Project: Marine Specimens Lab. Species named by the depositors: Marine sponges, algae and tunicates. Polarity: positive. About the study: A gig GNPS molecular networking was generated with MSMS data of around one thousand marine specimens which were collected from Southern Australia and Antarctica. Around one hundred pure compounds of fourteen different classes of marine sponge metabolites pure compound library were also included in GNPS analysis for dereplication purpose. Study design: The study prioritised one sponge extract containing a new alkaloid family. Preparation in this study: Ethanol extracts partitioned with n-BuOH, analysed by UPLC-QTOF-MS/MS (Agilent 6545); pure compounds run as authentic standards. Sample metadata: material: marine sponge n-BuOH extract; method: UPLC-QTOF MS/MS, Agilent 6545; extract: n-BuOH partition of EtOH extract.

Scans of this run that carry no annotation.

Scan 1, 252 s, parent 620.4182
81.0688=2
105.0692=4
121.0639=4
324.1486=100
325.1502=27
326.1567=3
350.1714=2
452.3394=3
502.3986=3
620.4220=90

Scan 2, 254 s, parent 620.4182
134.0889=3
207.0856=2
242.2871=3
324.1498=100
325.1494=19
326.1511=3
350.1685=4
427.3161=3
620.4207=80

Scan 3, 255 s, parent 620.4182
55.0150=3
67.0537=3
69.0672=3
176.1389=3
299.2228=3
324.1480=100
325.1486=34
326.1513=4
350.1560=8
620.4205=79

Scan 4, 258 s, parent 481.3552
57.0692=3
77.0382=4
104.9691=2
105.0703=100
106.0733=7
121.0641=4
122.1045=2
377.2957=8
464.3019=3
481.3552=54

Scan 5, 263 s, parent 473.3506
79.0529=4
104.0620=4
105.0705=60
106.0741=6
107.0857=3
116.0700=3
126.1349=4
178.1612=5
230.1898=100
231.1942=24

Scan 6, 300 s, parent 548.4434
79.0563=2
105.0698=100
106.0738=13
135.1035=3
177.1291=3
208.1364=2
286.2465=3
296.2628=4
444.3741=5
548.4450=95

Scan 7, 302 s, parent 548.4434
59.0469=4
79.0556=4
99.0779=3
105.0693=100
106.0733=10
154.0817=3
179.0916=4
282.2841=5
444.3761=5
548.4444=79

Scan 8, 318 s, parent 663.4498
57.0691=37
87.0423=7
327.0761=8
383.1371=17
439.2018=54
440.2059=13
495.2650=100
496.2708=42
551.3270=21
552.3312=10

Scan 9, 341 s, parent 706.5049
105.0697=7
107.9606=2
130.0618=2
192.0287=2
350.1567=2
376.2053=2
440.2129=2
552.3270=2
635.3745=2
706.5059=100

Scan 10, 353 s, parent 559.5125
103.1333=16
105.0696=20
239.9041=18
274.2090=27
278.2809=16
281.2962=83
282.2788=100
515.3251=21
515.3426=15
559.5115=55
